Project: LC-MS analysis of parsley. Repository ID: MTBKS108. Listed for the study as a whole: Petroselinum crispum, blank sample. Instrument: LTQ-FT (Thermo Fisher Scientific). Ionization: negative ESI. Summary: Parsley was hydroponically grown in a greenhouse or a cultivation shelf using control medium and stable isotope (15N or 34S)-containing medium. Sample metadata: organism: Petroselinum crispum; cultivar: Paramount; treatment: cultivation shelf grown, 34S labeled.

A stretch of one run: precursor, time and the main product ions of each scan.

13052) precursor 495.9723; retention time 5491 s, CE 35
strong (>30%): 432.069
medium (5-30%): 255.256 256.250 431.248

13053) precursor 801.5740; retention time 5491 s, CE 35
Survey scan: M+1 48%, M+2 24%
strong (>30%): 755.022 757.441
medium (5-30%): 255.296 358.660 383.098 470.232 473.471 517.466 529.191 542.133 562.290 586.494 612.634 630.503 687.335 726.425 729.760 739.656 751.131 761.083 783.463
weak (<5%): 296.292 323.384 405.326 431.168 507.313 524.508 531.517 561.525 596.278 681.444 737.747 745.517 747.364 778.921 780.882

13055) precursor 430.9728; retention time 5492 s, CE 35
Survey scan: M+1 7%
strong (>30%): 168.949 281.072
medium (5-30%): 230.944 413.193
weak (<5%): 219.075 387.157

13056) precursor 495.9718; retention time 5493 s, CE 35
strong (>30%): 432.043
medium (5-30%): 431.021

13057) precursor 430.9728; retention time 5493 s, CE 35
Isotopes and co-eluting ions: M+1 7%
strong (>30%): 168.940 280.970
medium (5-30%): 231.062 269.218 282.124 339.286 388.237 413.359
weak (<5%): 170.002 389.408

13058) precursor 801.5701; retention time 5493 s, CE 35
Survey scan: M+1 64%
strong (>30%): 281.275 755.311 757.561
medium (5-30%): 455.343 465.535 470.443 489.450 491.036 506.399 517.146 558.589 563.293 590.452 607.365 611.649 630.468 672.139 727.343 741.547 760.424 764.826 768.423 779.649 783.007 783.621
weak (<5%): 409.933 500.555 584.972 619.229 714.966 739.394 780.615

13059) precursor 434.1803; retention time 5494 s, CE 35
strong (>30%): 390.273
medium (5-30%): 415.428 416.448

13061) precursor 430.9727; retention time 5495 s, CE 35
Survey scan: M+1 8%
strong (>30%): 168.977 281.082
medium (5-30%): 218.950 231.041 413.404
weak (<5%): 341.196

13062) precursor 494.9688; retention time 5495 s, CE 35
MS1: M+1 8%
strong (>30%): 431.028
medium (5-30%): 255.253

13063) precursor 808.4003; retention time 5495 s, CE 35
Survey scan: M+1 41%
strong (>30%): 308.212 481.407 542.363 597.396 642.080 764.039 774.440 792.326
medium (5-30%): 254.104 272.005 309.095 316.246 365.327 385.308 475.342 478.979 497.509 499.841 514.297 568.071 575.410 589.352 600.990 612.577 628.178 662.086 663.275 681.260 716.093 744.318 750.406 754.056 755.230 765.532 766.405 790.917

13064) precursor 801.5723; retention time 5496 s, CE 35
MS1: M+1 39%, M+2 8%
strong (>30%): 755.253
medium (5-30%): 405.377 425.402 436.669 457.728 459.215 495.527 517.309 541.210 558.036 559.928 561.321 570.677 579.583 587.474 632.930 644.793 671.208 678.582 729.421 739.993 756.666 757.588 783.368
weak (<5%): 251.071 470.200 491.348 520.420 630.083 674.146 719.698 727.619

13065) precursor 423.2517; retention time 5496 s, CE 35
strong (>30%): 185.029 299.375 327.160 376.701 378.946 405.295
medium (5-30%): 167.029 213.132 214.018 228.152 229.203 269.149 278.065 284.273 294.274 297.092 323.309 328.404 332.848 334.886 339.267 343.073 353.157 361.354 367.412 379.690 387.298
weak (<5%): 243.228 391.244

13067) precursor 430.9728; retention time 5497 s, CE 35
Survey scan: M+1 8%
strong (>30%): 169.022 281.012
medium (5-30%): 231.047
weak (<5%): 387.291

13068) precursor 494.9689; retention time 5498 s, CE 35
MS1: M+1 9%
strong (>30%): 431.039
medium (5-30%): 255.373

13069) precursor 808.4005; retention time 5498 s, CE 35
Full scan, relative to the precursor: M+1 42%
strong (>30%): 255.083 308.113 501.399 506.173 551.280 668.083 756.365 765.543 774.033 791.585 792.515
medium (5-30%): 290.236 309.263 340.959 446.261 448.413 459.490 482.342 524.585 539.071 541.315 554.408 564.377 611.948 629.406 650.234 657.588 714.784 729.446 747.918 750.356 763.699 764.483 766.360 767.119 779.758

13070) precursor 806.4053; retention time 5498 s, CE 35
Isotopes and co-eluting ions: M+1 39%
strong (>30%): 759.431 760.391 788.558
medium (5-30%): 254.248 391.935 429.473 464.449 476.212 491.339 533.671 547.579 621.212 653.531 668.535 684.640 693.382 694.707 701.562 761.992 762.919 770.624 796.325
weak (<5%): 468.268 477.443 511.263 545.100 577.396 627.519 674.268 685.470 728.835 748.874 754.141 776.338

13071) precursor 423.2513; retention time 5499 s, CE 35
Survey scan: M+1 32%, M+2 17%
strong (>30%): 339.256 379.183 404.664 405.308
medium (5-30%): 166.976 170.176 185.072 217.065 241.272 291.136 321.241 327.660 336.826 343.665 355.142 365.328 376.960 387.797 393.465 395.344 406.868 407.894
weak (<5%): 181.210 209.184 214.163 235.178 279.273 296.030 350.117 403.253

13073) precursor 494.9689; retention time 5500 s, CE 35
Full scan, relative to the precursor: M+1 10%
strong (>30%): 431.022
medium (5-30%): 255.380

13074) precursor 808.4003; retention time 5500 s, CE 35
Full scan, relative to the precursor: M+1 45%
strong (>30%): 748.404 766.627 774.340 791.644 792.595
medium (5-30%): 254.295 309.175 338.057 422.774 460.558 464.671 478.386 480.434 510.058 516.445 536.788 553.244 555.565 557.571 570.699 600.442 605.326 643.359 663.554 681.207 681.922 688.482 706.439 750.003 752.578 762.816 764.099 765.087 779.800 782.951 795.480

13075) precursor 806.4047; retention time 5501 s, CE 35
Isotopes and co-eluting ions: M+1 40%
strong (>30%): 759.651 788.539
medium (5-30%): 385.078 450.261 457.556 493.561 545.127 548.725 550.504 551.788 583.709 624.810 626.644 633.519 636.545 653.090 717.306 719.493 728.325 734.179 744.951 752.175 760.475 762.405 769.813 776.413 777.983
weak (<5%): 279.055 447.730 476.364 630.925 641.632 714.627 761.217 768.267 786.190

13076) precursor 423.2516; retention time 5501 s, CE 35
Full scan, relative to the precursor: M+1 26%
strong (>30%): 255.261

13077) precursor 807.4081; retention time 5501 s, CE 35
strong (>30%): 401.274 558.371 585.514 722.272 760.483 771.175 789.479
medium (5-30%): 244.053 253.064 313.253 412.373 431.133 432.275 443.473 495.330 509.821 510.490 529.565 551.239 568.507 611.326 653.591 674.387 685.347 702.810 717.214 739.127 744.600 745.201 755.611 758.614 762.556 763.520 778.322 779.536 788.232

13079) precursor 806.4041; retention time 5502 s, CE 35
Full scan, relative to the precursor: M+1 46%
strong (>30%): 759.265 760.422 787.671 788.674
medium (5-30%): 306.082 473.293 489.599 520.352 621.725 634.652 678.626 700.464 713.574 729.052 733.683 749.720 754.875 762.827 771.030 806.394
weak (<5%): 534.577 550.206 563.708 670.887 687.529 741.439 744.717 770.180

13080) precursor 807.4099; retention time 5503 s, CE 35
strong (>30%): 533.278 617.700 666.926 678.471 745.411 760.377 761.683 771.531 788.817 789.668
medium (5-30%): 254.139 412.061 441.739 457.841 495.095 506.835 531.725 635.221 642.538 660.397 661.436 663.781 668.860 680.698 697.608 712.138 713.684 726.775 740.680 743.077 747.754 752.948 765.489 773.433 790.683 800.991

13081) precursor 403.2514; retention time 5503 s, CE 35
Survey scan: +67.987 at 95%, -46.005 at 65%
strong (>30%): 339.405 357.099 385.336 387.372
medium (5-30%): 152.967 172.796 263.043 298.284 308.980 341.210 357.704 359.278 382.867 386.238
weak (<5%): 134.856 257.321 261.118 285.305 287.083 292.966 327.075 342.206 345.301 368.705 369.390 374.360 388.140

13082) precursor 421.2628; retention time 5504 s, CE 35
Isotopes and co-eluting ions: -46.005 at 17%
strong (>30%): 339.220 374.763 403.270
medium (5-30%): 173.106 229.186 241.164 301.135 319.139 325.292 337.012 351.004 352.675 357.399 359.265 376.240 378.454 405.211 406.486
weak (<5%): 134.984 157.070 169.147 232.945 385.091 391.070

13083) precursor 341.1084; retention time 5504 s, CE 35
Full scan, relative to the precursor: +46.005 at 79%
strong (>30%): 178.884 323.340 325.359
medium (5-30%): 113.064 130.959 143.023 160.995 184.068 199.046 208.050 213.092 287.201 295.024 297.286 324.330
weak (<5%): 100.951 119.111 182.949 186.893 207.177 276.167 285.178 298.246 299.146 309.059

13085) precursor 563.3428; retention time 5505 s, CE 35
strong (>30%): 269.045
medium (5-30%): 270.154 281.344 431.115 517.268

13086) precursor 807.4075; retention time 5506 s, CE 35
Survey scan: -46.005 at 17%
strong (>30%): 254.089 760.218 763.391 788.517 789.332
medium (5-30%): 307.092 474.710 511.119 518.692 541.482 554.374 581.532 605.317 617.350 623.492 627.624 631.741 638.999 645.578 661.505 678.790 691.109 701.506 715.945 717.479 739.476 744.737 755.398 760.886 761.922 770.936 771.597 773.955 779.384 790.766 791.936

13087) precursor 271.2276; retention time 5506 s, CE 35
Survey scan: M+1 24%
strong (>30%): 225.188 253.118
medium (5-30%): 159.153 170.842 209.192 227.042 235.211 251.271 255.255
weak (<5%): 154.183 183.201 186.929
